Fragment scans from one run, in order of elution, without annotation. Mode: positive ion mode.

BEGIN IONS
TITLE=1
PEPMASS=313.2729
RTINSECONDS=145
59.0631 5
91.0545 80
139.1117 3
149.0225 100
175.1524 6
205.0871 34
271.1481 5
271.1628 3
281.2366 3
281.2500 14
299.2687 3
313.2748 28
END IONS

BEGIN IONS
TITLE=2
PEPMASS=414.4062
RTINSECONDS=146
59.0621 34
102.1282 3
271.1516 6
301.1415 11
354.2367 6
355.2070 2
356.3559 5
373.2035 3
376.3188 43
376.3491 2
378.3225 10
397.1791 2
397.2920 10
414.4045 100
END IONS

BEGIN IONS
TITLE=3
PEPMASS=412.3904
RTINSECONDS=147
59.0626 25
311.2968 3
376.3195 63
412.3887 100
END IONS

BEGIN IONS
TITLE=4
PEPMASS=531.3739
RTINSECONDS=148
119.0848 33
122.0700 20
133.0621 7
161.0939 2
235.1422 2
263.1294 5
307.1211 6
397.1985 6
397.2174 2
410.3088 23
411.1717 3
411.1869 4
473.3077 2
531.3726 100
END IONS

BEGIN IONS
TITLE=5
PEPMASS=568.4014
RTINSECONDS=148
133.0919 55
339.2833 39
341.3058 100
350.1739 53
381.1723 37
436.2018 40
449.2704 55
508.2003 75
508.3165 32
510.2292 21
510.3608 75
527.1367 22
533.4225 44
551.4531 33
END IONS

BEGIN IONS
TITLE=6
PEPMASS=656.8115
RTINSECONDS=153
525.1782 6
526.1827 4
527.1867 8
581.2422 27
582.2465 9
583.2480 36
637.3051 77
638.3062 3
639.3124 100
640.3161 12
648.2930 3
654.3301 14
656.8098 28
END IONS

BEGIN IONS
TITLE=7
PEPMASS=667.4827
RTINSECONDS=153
89.0615 1
133.0842 3
177.1091 2
309.1922 1
313.3040 1
357.3351 1
546.8363 1
650.3057 2
650.4558 1
658.9586 12
659.2914 11
660.2834 2
665.3674 1
667.4784 100
END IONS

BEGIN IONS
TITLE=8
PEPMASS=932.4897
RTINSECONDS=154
581.2390 14
637.3055 100
654.3324 39
932.4763 12
END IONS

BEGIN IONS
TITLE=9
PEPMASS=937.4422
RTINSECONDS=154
301.1396 37
583.3884 5
584.3893 4
637.3088 10
638.3054 5
654.3356 5
659.2845 100
937.4376 94
END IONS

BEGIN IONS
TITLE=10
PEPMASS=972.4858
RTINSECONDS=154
525.1786 3
581.2424 20
637.3042 100
638.3119 11
654.3309 43
655.3384 3
972.4792 28
END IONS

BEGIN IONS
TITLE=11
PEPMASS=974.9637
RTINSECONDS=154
581.2427 14
637.3052 100
638.3085 15
639.3100 8
640.3140 4
654.3336 19
655.3387 3
659.2875 68
660.2916 5
966.4434 4
974.9616 60
END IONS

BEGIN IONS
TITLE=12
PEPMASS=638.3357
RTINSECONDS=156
337.0234 7
338.0265 4
393.0855 7
394.0890 6
469.1132 3
470.1201 4
525.1791 10
526.1842 29
581.2418 21
582.2459 100
END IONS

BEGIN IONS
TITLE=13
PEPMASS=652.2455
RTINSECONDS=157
184.0706 4
579.2302 3
579.2501 5
635.2889 100
637.2949 11
637.3146 5
END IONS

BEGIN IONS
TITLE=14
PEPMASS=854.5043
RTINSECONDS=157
581.2400 11
637.3060 100
654.3293 55
END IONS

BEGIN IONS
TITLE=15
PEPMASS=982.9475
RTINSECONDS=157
581.2412 13
637.3018 100
638.3109 5
654.3350 22
675.2590 97
676.2755 3
982.9495 45
END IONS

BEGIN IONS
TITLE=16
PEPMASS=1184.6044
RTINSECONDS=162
397.2017 5
531.2748 100
548.3002 8
637.3054 16
654.3298 7
1167.8270 5
1184.6019 55
END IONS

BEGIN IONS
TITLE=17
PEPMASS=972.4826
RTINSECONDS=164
581.2430 13
637.3060 100
638.3094 7
654.3301 30
972.4839 28
END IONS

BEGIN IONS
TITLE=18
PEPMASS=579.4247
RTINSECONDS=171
301.1406 100
579.4272 12
END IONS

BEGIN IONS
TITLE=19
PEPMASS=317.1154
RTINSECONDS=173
69.0710 2
102.0901 2
103.0887 1
256.9650 16
299.2592 2
317.1148 100
END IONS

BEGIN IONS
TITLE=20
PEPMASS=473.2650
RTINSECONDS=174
59.0624 12
88.1145 4
185.1372 1
301.1358 2
301.1472 1
331.1790 1
413.2680 3
438.3312 1
438.3717 1
455.3658 1
456.3120 1
456.3633 3
473.2659 100
END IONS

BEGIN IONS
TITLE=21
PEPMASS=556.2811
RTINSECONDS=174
159.0795 14
175.0146 4
231.0757 5
357.0714 5
373.1017 7
483.1962 9
539.2585 100
556.2804 14
END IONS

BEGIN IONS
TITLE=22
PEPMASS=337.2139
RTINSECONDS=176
59.0628 100
279.0939 5
337.2105 58
END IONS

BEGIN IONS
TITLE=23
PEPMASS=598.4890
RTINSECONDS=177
59.0628 5
133.0851 6
177.1095 2
221.1421 2
229.1465 2
299.3011 2
371.2198 1
371.2388 2
380.2364 2
461.2719 2
549.9084 2
581.4163 2
581.4548 22
598.4899 100
END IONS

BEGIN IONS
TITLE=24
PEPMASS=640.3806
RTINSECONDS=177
59.0628 1
102.1250 13
520.3190 5
578.2573 2
580.1952 7
580.3821 7
623.2972 4
640.3740 100
END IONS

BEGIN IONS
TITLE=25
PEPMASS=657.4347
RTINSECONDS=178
300.1991 3
301.0814 9
301.1413 100
379.2842 37
527.1815 4
584.2479 5
597.2803 7
640.2850 5
640.3100 29
640.3488 9
657.4395 52
END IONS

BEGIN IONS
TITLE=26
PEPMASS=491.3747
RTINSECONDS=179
59.0663 5
89.0580 8
101.1092 3
133.0854 8
177.1113 5
221.1350 3
362.1884 7
362.2214 10
409.3088 7
456.3903 3
474.3236 9
474.3485 12
482.8608 42
491.3750 100
END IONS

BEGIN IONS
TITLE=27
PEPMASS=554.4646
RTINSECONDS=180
133.0871 4
207.0329 12
223.0634 25
266.9993 19
281.0525 22
297.0831 5
327.2015 4
355.0708 62
371.1017 100
420.1806 5
519.1428 5
537.1504 12
537.4374 34
554.4645 89
END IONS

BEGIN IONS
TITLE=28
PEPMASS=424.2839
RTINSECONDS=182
89.0614 1
222.1225 4
237.1486 25
237.1698 2
239.1484 7
265.1412 1
266.1500 9
315.2853 3
323.2344 1
389.3126 3
407.3378 10
422.2631 6
422.2898 4
424.2815 100
END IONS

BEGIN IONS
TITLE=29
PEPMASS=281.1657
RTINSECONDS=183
121.0293 4
123.0334 3
149.0217 59
150.0265 71
151.0278 100
206.0892 10
207.0935 22
281.1674 30
END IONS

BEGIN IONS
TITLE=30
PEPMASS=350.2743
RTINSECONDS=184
72.0845 3
88.1150 4
97.1021 2
127.0861 3
149.0153 4
149.0229 2
151.0962 4
248.9678 2
251.2826 7
315.2810 7
332.9533 5
333.2278 5
333.2868 14
350.2732 100
END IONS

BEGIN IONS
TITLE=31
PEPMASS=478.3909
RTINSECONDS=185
88.1130 68
461.3315 4
461.3838 10
478.3965 100
END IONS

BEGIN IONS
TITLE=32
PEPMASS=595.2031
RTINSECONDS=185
59.0632 14
164.9160 5
301.1393 2
317.1165 42
535.1959 9
535.2416 4
535.3151 6
578.3225 4
595.2004 100
END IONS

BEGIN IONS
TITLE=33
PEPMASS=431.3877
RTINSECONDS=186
57.0703 2
59.0616 13
59.0743 4
175.1407 8
372.3480 11
395.3594 3
431.3826 100
END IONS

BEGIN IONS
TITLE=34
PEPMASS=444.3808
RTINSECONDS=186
59.0629 29
309.2185 6
310.2090 11
310.2329 3
324.2363 2
339.9983 2
384.2410 1
384.2646 4
409.3376 1
409.3666 3
427.3067 4
427.3650 3
444.3805 100
END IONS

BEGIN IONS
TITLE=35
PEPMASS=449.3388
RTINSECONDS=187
59.0624 51
88.1093 2
104.9915 6
367.2746 25
367.2924 8
367.3065 3
386.3466 3
389.2401 3
389.2627 8
414.3390 5
431.3424 4
431.3718 4
449.3374 100
END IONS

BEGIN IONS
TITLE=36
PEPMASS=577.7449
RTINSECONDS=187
59.0589 2
73.0639 1
89.0603 3
133.0868 12
155.1028 4
175.1018 2
177.1149 4
265.1645 4
353.2209 3
397.2434 2
487.9626 6
572.0595 28
572.3823 3
577.7445 100
END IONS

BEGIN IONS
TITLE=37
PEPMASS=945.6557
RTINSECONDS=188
133.0867 1
265.1420 1
825.5046 22
825.5466 2
885.4682 3
885.5199 3
937.1338 1
937.1683 1
942.6250 3
945.6536 100
END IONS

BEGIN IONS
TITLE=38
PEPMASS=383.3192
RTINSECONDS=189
123.1133 5
137.1311 6
191.1838 4
273.2382 3
273.2638 7
291.2614 4
291.2784 5
301.1390 81
309.2662 3
323.2241 100
341.2371 5
365.3099 8
365.3243 6
365.3473 4
END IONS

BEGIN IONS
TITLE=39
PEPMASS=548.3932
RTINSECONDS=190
89.0617 8
119.0843 22
133.0857 5
221.1389 6
263.1254 15
270.2796 35
307.1124 6
397.2163 15
405.2361 5
411.1804 10
513.3954 11
531.2779 100
531.3759 4
542.7198 22
END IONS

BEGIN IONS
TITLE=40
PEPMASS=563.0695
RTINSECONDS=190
73.0284 3
89.0574 6
133.0854 10
177.1112 14
221.1463 3
243.1560 4
265.1652 5
443.2629 5
443.2861 4
473.3072 10
503.2104 4
557.3890 33
557.7233 18
563.0679 100
END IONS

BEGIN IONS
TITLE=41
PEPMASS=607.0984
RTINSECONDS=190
133.0868 5
177.1126 7
301.1406 100
329.2298 29
329.2471 58
397.2325 8
529.9080 5
547.2336 17
547.2649 25
547.2802 5
563.2516 5
601.4233 29
601.7670 24
607.0990 82
END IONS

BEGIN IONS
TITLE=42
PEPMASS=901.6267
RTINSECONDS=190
89.0601 1
133.0872 2
177.1108 1
309.1793 1
341.3524 2
578.5355 1
602.5220 1
603.5636 1
841.4686 1
866.4918 1
893.0989 3
893.1361 1
898.7369 2
901.6220 100
END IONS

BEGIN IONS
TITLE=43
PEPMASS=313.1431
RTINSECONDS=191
65.0433 3
91.0540 72
149.0222 100
205.0846 36
239.0691 6
239.0865 3
245.2214 5
263.2349 6
281.2494 11
END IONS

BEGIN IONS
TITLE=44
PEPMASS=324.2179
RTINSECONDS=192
139.0134 22
149.0236 82
205.0878 46
223.1079 19
251.0492 10
279.1618 100
282.1461 14
282.1900 10
289.1641 32
306.1792 7
307.1772 11
307.2621 29
END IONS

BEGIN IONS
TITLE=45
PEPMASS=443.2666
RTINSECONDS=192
309.2096 66
323.2250 100
383.2504 37
443.2684 95
END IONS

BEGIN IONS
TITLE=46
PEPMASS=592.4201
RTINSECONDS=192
308.2585 2
519.2925 3
519.3131 9
574.3776 4
575.3644 29
575.4186 13
592.4172 100
END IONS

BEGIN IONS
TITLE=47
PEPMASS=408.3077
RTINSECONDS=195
81.0196 15
149.0227 11
164.1045 7
178.1209 9
206.1507 11
220.1662 10
221.1749 83
249.1689 8
250.1783 100
266.1728 28
294.1700 7
362.3039 28
391.2880 14
408.3088 99
END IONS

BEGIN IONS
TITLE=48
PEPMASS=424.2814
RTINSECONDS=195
237.1491 16
266.1504 4
323.2272 100
364.2508 4
383.2455 18
424.2823 39
END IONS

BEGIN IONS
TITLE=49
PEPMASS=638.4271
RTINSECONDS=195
59.0631 15
354.1965 1
525.1923 1
526.1787 1
526.1907 3
526.2165 1
581.2414 2
582.2269 1
582.2505 9
582.2762 2
603.5024 1
603.5561 3
621.3065 1
638.4312 100
END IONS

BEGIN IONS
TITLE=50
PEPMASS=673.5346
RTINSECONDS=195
329.2431 100
367.2824 19
389.2614 6
613.5069 12
673.5370 92
END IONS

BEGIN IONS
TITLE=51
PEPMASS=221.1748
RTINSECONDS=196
101.0046 100
151.1160 33
161.0860 17
161.0968 17
179.0858 53
179.1141 18
END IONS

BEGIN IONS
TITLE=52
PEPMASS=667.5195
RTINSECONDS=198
129.0526 5
259.1865 6
301.1465 8
309.2040 7
309.2289 4
323.2242 49
371.3096 20
372.3218 20
383.2555 4
388.3446 4
563.2434 5
607.4866 13
607.5106 36
667.5132 100
END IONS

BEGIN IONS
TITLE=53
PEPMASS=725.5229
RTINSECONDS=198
88.1128 1
89.0609 1
133.0856 2
177.1122 1
184.0774 1
221.1368 1
309.1938 1
341.3393 1
385.3724 1
399.8159 1
649.5244 1
694.9977 1
717.0079 10
725.5208 100
END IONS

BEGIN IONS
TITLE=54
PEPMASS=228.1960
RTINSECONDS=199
55.0566 13
67.0553 15
79.0573 7
81.0708 18
83.0869 8
95.0866 27
97.1007 7
109.1017 14
119.0868 7
133.0994 12
175.1476 36
193.1585 26
211.1679 25
228.1972 100
END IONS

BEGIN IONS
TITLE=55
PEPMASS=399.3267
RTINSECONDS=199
175.0156 4
175.1132 3
199.0656 6
241.1604 5
269.1932 2
299.1613 4
299.2762 2
311.2823 3
317.1098 4
335.2749 3
338.9673 7
363.3070 4
381.3116 23
399.3234 100
END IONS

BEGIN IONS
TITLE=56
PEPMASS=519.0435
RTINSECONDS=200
71.0858 4
89.0606 17
129.0975 6
133.0828 11
177.1111 5
177.1245 3
199.1275 4
221.1347 4
265.1582 7
513.3593 45
513.3837 16
519.0397 100
END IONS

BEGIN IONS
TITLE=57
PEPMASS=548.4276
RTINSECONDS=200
59.0546 8
117.0892 3
119.0843 31
133.0645 8
173.1573 8
175.1309 6
263.1297 12
342.3126 9
397.1975 8
411.1747 16
513.3965 7
531.2762 83
539.9188 27
548.4230 100
END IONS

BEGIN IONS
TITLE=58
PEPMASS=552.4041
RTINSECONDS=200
59.0629 3
182.0806 2
184.0687 6
279.1651 3
414.9724 1
476.2304 21
494.2632 5
494.4221 3
552.3966 100
END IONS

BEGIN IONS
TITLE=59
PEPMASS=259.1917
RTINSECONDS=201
98.9758 41
133.0775 11
158.0127 100
175.1070 13
242.1363 23
END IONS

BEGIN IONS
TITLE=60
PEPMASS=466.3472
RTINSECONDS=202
59.0627 37
239.1547 1
324.2206 6
383.1843 2
384.2556 2
406.2183 3
408.2911 46
425.3273 7
449.1264 7
449.3627 3
449.3903 2
466.3460 100
END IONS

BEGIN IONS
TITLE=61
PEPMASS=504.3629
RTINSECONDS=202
85.1019 3
88.1104 6
133.0879 7
177.1084 6
221.1367 5
324.2212 11
377.8019 7
384.2586 23
444.2676 18
487.3260 6
487.3634 6
493.0179 8
498.6930 36
504.3692 100
END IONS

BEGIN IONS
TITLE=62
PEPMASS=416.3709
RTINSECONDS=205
117.0569 4
120.0876 7
129.0566 5
259.1922 3
339.2843 8
339.3010 6
371.2307 4
381.2216 3
381.2950 12
381.3213 7
381.3562 5
399.2172 10
399.3366 26
416.3737 100
END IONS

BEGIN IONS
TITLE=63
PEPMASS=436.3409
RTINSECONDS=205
71.0864 2
113.1360 2
149.0232 43
157.1060 3
167.0336 8
261.1565 4
279.1614 9
377.1274 3
391.2838 57
401.3384 10
418.3604 2
419.3723 10
436.3427 100
END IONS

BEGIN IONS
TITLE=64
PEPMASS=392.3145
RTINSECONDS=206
71.0861 4
149.0223 100
150.0259 49
167.0328 15
168.0369 8
262.1508 3
279.1600 6
280.1617 9
END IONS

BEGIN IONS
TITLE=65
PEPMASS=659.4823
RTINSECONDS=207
89.0599 3
133.0849 4
177.1115 3
221.1377 1
265.1682 1
309.1934 1
341.3409 2
353.2188 1
385.3749 1
397.2439 1
524.8270 1
650.9658 17
652.4059 1
659.4810 100
END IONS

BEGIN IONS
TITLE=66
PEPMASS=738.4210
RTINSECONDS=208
102.1262 63
184.0746 100
219.1695 29
220.1818 29
331.3212 13
348.3227 18
482.3221 5
569.3694 6
720.5098 7
720.6150 59
END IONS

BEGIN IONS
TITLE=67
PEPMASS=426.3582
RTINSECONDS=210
79.0534 8
95.0870 8
121.0993 16
135.1199 11
159.1181 11
173.1301 11
219.2138 15
233.2240 10
299.2729 46
317.2839 100
391.3154 21
408.3552 13
408.3856 16
409.3278 84
END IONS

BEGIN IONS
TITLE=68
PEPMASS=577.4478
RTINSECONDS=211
59.0535 7
115.1116 6
119.0842 9
173.1483 12
175.1344 10
175.1499 1
233.1699 3
250.2010 2
281.1522 3
413.2626 5
532.2742 16
568.9087 6
568.9370 25
577.4449 100
END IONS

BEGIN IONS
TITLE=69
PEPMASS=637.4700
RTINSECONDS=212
89.0601 2
133.0851 4
177.1100 3
221.1381 1
341.3385 2
385.3711 1
449.1512 1
494.2978 1
502.8180 2
525.1793 1
581.2422 5
628.9561 16
635.4492 1
637.4677 100
END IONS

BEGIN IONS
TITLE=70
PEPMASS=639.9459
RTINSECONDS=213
89.0605 1
133.0887 3
166.0866 2
177.1118 1
188.1035 3
221.1318 1
505.2900 2
631.4406 9
631.4606 1
639.9479 100
END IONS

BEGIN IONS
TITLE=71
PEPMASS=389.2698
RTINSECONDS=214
69.0713 7
111.1160 9
129.0545 11
130.0579 8
147.0658 7
149.0223 100
167.0302 12
242.1799 4
260.1867 6
260.2066 5
277.1417 10
279.1605 8
372.3228 35
389.2750 59
END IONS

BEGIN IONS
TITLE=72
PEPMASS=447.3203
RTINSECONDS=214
59.0625 100
88.1170 8
99.0484 13
137.0989 9
149.0181 10
364.2105 5
406.2953 16
412.3748 5
429.0697 6
429.3840 11
END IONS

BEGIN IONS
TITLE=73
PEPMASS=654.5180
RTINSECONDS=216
311.2943 18
525.1782 5
581.2423 19
598.2207 4
637.3064 100
637.4803 7
654.5140 41
END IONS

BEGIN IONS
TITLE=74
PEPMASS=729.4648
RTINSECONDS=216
59.0611 93
164.1053 30
184.0756 32
339.1930 32
451.3399 37
455.2464 100
588.4404 71
656.3621 60
673.3996 46
711.5099 47
712.5400 31
END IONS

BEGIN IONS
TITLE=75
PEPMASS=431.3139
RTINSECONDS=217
59.0633 8
102.1245 2
370.9126 21
414.2983 6
414.3716 3
431.3177 100
END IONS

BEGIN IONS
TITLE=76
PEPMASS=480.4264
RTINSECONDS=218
88.1118 39
89.1142 16
133.0847 6
167.9902 5
223.0632 4
239.1472 10
357.3137 4
427.3611 16
439.3093 4
445.3615 9
462.2426 4
462.2760 4
463.4041 99
480.4221 100
END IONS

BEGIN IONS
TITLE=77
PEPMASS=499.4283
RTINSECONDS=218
59.0633 16
88.1148 1
109.0726 1
386.0114 5
413.2690 8
439.2401 2
499.4232 100
END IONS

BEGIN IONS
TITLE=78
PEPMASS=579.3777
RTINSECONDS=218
301.1402 100
579.3799 16
END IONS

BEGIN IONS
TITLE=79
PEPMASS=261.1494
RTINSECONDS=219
98.9725 100
140.0034 45
140.9981 15
159.0307 16
201.0381 12
201.0621 12
243.1010 13
END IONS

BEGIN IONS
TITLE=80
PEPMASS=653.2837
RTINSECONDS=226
263.1145 1
329.0995 2
352.9910 1
409.0589 3
413.2589 1
485.1042 1
533.3148 1
541.1614 11
593.3308 1
597.1865 1
597.2209 24
636.3342 1
636.3555 1
653.2841 100
END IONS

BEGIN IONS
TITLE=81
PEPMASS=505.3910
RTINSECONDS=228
89.0582 7
133.0830 9
177.1156 5
221.1395 4
265.1696 3
311.2946 4
362.2199 10
370.7400 2
415.2555 3
459.2872 4
488.3624 7
496.8750 46
503.3301 5
505.3901 100
END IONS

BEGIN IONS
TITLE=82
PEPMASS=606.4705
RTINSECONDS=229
59.0496 2
59.0579 1
115.1103 6
173.1464 16
175.1327 4
216.1177 4
231.1988 2
482.3774 1
597.9603 12
606.4690 100
END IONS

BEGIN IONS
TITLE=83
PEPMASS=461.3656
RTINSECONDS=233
71.0616 6
89.0599 8
133.0850 9
177.1125 6
221.1377 3
311.2944 2
318.1970 10
341.3483 3
415.2542 3
426.3808 3
444.3331 15
452.8517 58
459.2816 3
461.3618 100
END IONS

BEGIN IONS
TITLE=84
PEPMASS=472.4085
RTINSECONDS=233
59.0625 15
88.1132 3
102.1277 8
301.1410 3
413.2649 50
414.2714 36
431.2993 3
431.3400 3
437.3574 5
455.3212 5
455.3456 4
455.3767 3
455.3991 3
472.4091 100
END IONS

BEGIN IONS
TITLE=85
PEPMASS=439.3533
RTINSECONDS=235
59.0620 2
71.0875 2
89.0583 4
119.0841 2
133.0846 6
177.1146 5
221.1367 3
296.1808 5
398.2942 7
415.2559 4
421.3507 3
422.3264 10
430.8380 26
439.3521 100
END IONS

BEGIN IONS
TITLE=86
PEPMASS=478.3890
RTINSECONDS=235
88.1133 100
311.2954 10
461.3847 4
478.3905 94
END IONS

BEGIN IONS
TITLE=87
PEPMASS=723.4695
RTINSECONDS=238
184.0727 8
219.1739 100
413.2635 3
594.3337 4
650.3728 9
706.4449 48
END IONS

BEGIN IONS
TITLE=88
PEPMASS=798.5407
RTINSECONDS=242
113.1326 4
149.0230 22
167.0336 10
261.1489 8
279.1596 16
391.2847 100
408.3118 7
END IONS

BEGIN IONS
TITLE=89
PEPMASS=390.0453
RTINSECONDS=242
149.0245 100
150.0290 14
167.0339 55
279.1583 93
311.2831 10
355.2699 42
355.3257 5
373.3245 11
390.0399 22
END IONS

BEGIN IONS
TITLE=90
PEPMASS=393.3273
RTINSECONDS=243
57.0727 4
71.0872 6
113.1330 4
114.1355 3
149.0237 100
150.0269 96
151.0285 61
167.0340 13
168.0377 13
169.0387 10
263.1549 3
280.1634 8
281.1653 12
END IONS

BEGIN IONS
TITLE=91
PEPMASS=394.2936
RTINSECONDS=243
71.0874 5
113.1320 3
149.0228 58
150.0265 87
151.0289 100
152.0310 37
167.0321 6
168.0372 10
169.0381 15
170.0413 5
281.1678 9
282.1685 9
394.2945 87
END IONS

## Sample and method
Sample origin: Homo sapiens
Treatment: oleic acid 200 uM
Strain: HuH-7 Lok
Genotype: GCKR wild-type overexpression
Material: cultured hepatoma cells
Time: 24 h
Medium: delipidated serum DMEM
Method: positive mode QTOF lipidomics
Data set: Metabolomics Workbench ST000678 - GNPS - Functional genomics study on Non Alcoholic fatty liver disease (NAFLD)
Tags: Metabolomics Workbench, ST000678, MS analysis
